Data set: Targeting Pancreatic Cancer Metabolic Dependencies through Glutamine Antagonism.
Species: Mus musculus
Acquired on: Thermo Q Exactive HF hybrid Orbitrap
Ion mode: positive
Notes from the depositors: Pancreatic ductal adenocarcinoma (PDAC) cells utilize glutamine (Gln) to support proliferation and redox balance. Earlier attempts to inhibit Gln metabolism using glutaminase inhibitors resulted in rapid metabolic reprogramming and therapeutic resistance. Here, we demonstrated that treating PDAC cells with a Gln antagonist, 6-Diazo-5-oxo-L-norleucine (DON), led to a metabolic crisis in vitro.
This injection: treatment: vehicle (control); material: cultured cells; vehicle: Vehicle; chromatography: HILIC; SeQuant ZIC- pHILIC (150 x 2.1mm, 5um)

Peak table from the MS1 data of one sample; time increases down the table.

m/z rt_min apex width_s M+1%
193.1338 8.66 3.9e4 21 -
212.0402 8.68 1.8e5 6 -
166.9749 8.68 3.7e4 32 -
396.1444 8.68 3.7e4 14 -
121.8887 8.70 6.6e4 8 -
121.9095 8.70 6.0e4 6 -
153.0407 8.70 5.3e4 19 -
152.0913 8.70 4.6e4 12 -
121.9321 8.70 4.2e4 8 -
405.1983 8.70 3.8e4 43 -
153.0537 8.72 1.6e5 14 -
221.1127 8.72 6.2e4 21 -
175.0356 8.72 3.8e4 12 -
325.0872 8.74 1.4e5 12 -
128.9536 8.74 9.5e4 39 -
228.1955 8.74 7.6e4 52 -
357.6969 8.74 4.5e4 19 -
198.1237 8.74 4.3e4 50 -
100.0397 8.74 3.7e4 47 -
423.1813 8.76 2.4e5 72 -
385.1252 8.76 1.8e5 14 13
257.1238 8.76 1.3e5 22 -
251.0540 8.76 6.5e4 63 -
190.1074 8.76 6.0e4 58 -
252.0484 8.76 5.6e4 16 -
217.1066 8.76 3.6e4 90 -
121.9062 8.78 9.9e4 14 -
78.0313 8.78 7.1e4 14 -
487.6288 8.78 4.5e4 17 -
196.0206 8.78 3.6e4 12 -
786.1620 8.80 8.6e4 21 -
198.1234 8.80 4.8e4 12 -
129.1023 8.83 1.2e5 17 -
212.0340 8.83 6.6e4 9 -
170.0924 8.85 1.3e5 16 -
78.0089 8.85 9.2e4 11 -
121.8852 8.85 7.5e4 22 -
127.0502 8.85 6.6e4 20 -
193.1336 8.85 4.1e4 18 -
188.0542 8.87 9.9e4 18 -
121.9283 8.87 7.5e4 13 -
212.1508 8.90 2.4e5 19 8
468.1609 8.90 7.8e4 16 -
78.0320 8.90 7.0e4 19 -
121.8851 8.92 1.0e5 8 -
273.0474 8.92 7.9e4 15 -
103.0506 8.92 6.7e4 17 -
72.0924 8.92 4.4e4 9 -
218.1211 8.92 4.3e4 18 -
352.1703 8.92 3.7e4 8 -
348.0693 8.92 3.6e4 20 -
121.9068 8.94 1.4e5 21 -
88.0762 8.94 1.1e5 12 -
240.1084 8.94 8.3e4 17 -
118.1095 8.94 7.3e4 8 -
162.0500 8.94 5.9e4 13 -
124.1250 8.94 4.6e4 9 -
212.0630 8.94 4.3e4 12 -
808.1441 8.94 3.4e4 15 -
748.6173 8.96 6.7e4 28 -
190.1074 8.96 4.1e4 21 -
96.0812 8.96 3.7e4 12 -
76.0885 8.98 1.6e5 14 -
78.0318 8.98 9.8e4 12 -
78.0092 8.98 9.6e4 12 -
78.0203 8.98 8.7e4 9 -
121.9299 8.98 8.6e4 12 -
212.8287 8.98 5.9e4 7 -
339.1265 8.98 5.3e4 17 -
735.5705 8.98 4.9e4 27 -
119.0834 8.98 4.0e4 15 -
78.0433 8.98 3.8e4 12 -
106.0865 8.98 3.5e4 21 -
212.0386 9.01 2.3e5 33 24
212.2063 9.01 6.5e4 27 -
228.1960 9.01 6.1e4 7 -
211.3649 9.01 5.9e4 5 -
270.1439 9.03 9.6e4 26 -
78.0435 9.03 6.4e4 15 -
206.1022 9.03 5.5e4 20 -
211.3678 9.03 4.4e4 30 -
257.1850 9.03 4.2e4 16 -
211.1553 9.03 4.1e4 25 -
212.1517 9.05 2.2e5 13 -
495.1853 9.05 7.6e4 15 28
124.1256 9.05 4.5e4 8 -
212.8259 9.05 3.6e4 28 -
116.0932 9.09 1.7e5 5 -
83.0609 9.09 6.4e4 19 -
285.0949 9.09 5.4e4 24 -
307.0771 9.09 4.3e4 21 -
153.0407 9.09 4.1e4 16 -
126.1040 9.09 3.9e4 19 -
122.0598 9.11 1.7e5 6 -
78.0207 9.11 1.1e5 13 -
328.0615 9.11 9.0e4 21 -
567.1883 9.11 6.7e4 15 -
116.1154 9.11 6.2e4 8 -
130.2124 9.11 5.0e4 9 -
212.7679 9.11 3.9e4 8 -
78.0322 9.13 1.7e5 5 -
135.0300 9.13 1.4e5 19 -
78.0091 9.13 1.0e5 11 -
77.9976 9.13 6.5e4 9 -
152.0230 9.13 6.0e4 19 -
100.1124 9.13 4.2e4 13 -
152.0909 9.13 4.1e4 19 -
78.0099 9.16 1.1e5 13 -
364.1159 9.16 5.1e4 19 -
163.0534 9.16 3.8e4 11 -
397.2543 9.16 3.6e4 12 -
116.0924 9.18 2.4e5 6 -
121.9067 9.18 2.3e5 8 -
121.9296 9.18 1.9e5 6 -
78.0319 9.18 1.7e5 6 -
116.3431 9.18 9.6e4 12 -
78.0436 9.18 8.1e4 9 -
121.8639 9.18 7.1e4 10 -
122.3781 9.18 7.1e4 9 -
116.0251 9.20 1.5e5 16 -
115.7995 9.20 1.1e5 11 -
121.7918 9.20 6.8e4 11 -
518.1700 9.20 6.7e4 22 -
116.0552 9.20 6.4e4 14 -
225.0319 9.20 6.2e4 14 -
728.2535 9.20 5.7e4 21 -
221.0168 9.20 5.6e4 18 -
121.8403 9.20 4.4e4 40 -
399.1607 9.20 3.5e4 12 -
333.1708 9.23 2.1e5 22 -
487.6356 9.23 1.5e5 37 -
219.0185 9.23 1.3e5 14 -
77.9987 9.23 8.1e4 5 -
98.0604 9.23 5.7e4 16 -
157.0971 9.23 5.6e4 21 -
74.0792 9.23 4.7e4 13 -
78.0156 9.23 3.9e4 21 -
78.0095 9.25 2.1e5 11 -
78.0210 9.25 1.7e5 8 -
74.0729 9.25 1.4e5 13 -
115.7762 9.25 1.0e5 11 -
116.3664 9.25 8.6e4 10 -
78.0435 9.25 8.0e4 9 -
153.0538 9.25 7.8e4 6 -
78.0237 9.25 6.8e4 44 -
78.0126 9.25 6.8e4 8 -
487.8129 9.25 5.1e4 44 -
611.1520 9.25 5.0e4 11 -
78.0371 9.25 4.5e4 36 -
77.9867 9.25 4.2e4 26 -
78.0388 9.25 4.1e4 35 -
77.9752 9.25 3.5e4 23 -
78.0322 9.27 2.2e5 14 -
129.8093 9.27 1.1e5 10 -
77.9981 9.27 9.6e4 5 -
121.8618 9.27 8.6e4 11 -
78.0268 9.27 7.1e4 9 -
78.0366 9.27 6.3e4 26 -
122.4036 9.27 6.1e4 9 -
160.0343 9.27 6.0e4 12 -
121.7668 9.27 5.8e4 9 -
487.4589 9.27 4.5e4 21 -
78.0202 9.29 2.1e5 10 -
130.2125 9.29 1.7e5 9 -
78.0433 9.29 9.2e4 6 -
116.4533 9.29 6.4e4 16 -
115.6899 9.29 5.9e4 17 -
123.0885 9.29 5.5e4 11 -
122.0705 9.29 5.4e4 13 -
77.9861 9.29 5.1e4 48 -
71.0629 9.29 5.1e4 5 -
122.4971 9.29 4.9e4 16 -
121.6739 9.29 4.3e4 12 -
166.0483 9.29 4.2e4 17 -
93.7565 9.29 4.0e4 40 -
113.1076 9.29 3.9e4 64 -
87.2611 9.29 3.7e4 18 -
748.6086 9.29 3.4e4 9 -
130.1050 9.31 2.0e5 6 -
116.0258 9.31 1.5e5 10 -
153.0600 9.31 1.5e5 6 -
244.0935 9.31 9.8e4 17 -
78.0286 9.31 9.7e4 13 -
130.5099 9.31 9.6e4 31 -
78.0295 9.31 8.0e4 14 -
121.8806 9.31 7.0e4 22 -
80.0501 9.31 6.5e4 50 -
194.0478 9.31 5.7e4 13 -
371.1208 9.31 5.5e4 16 -
78.0124 9.31 5.4e4 25 -
128.9539 9.31 4.9e4 5 -
252.1435 9.31 4.5e4 68 -
122.4047 9.31 3.9e4 11 -
212.8272 9.31 3.9e4 39 -
121.8831 9.33 2.1e5 5 -
487.6274 9.33 1.5e5 11 -
130.1739 9.33 1.3e5 35 -
116.1164 9.33 1.0e5 13 -
121.9126 9.33 8.9e4 18 -
115.7751 9.33 8.5e4 17 -
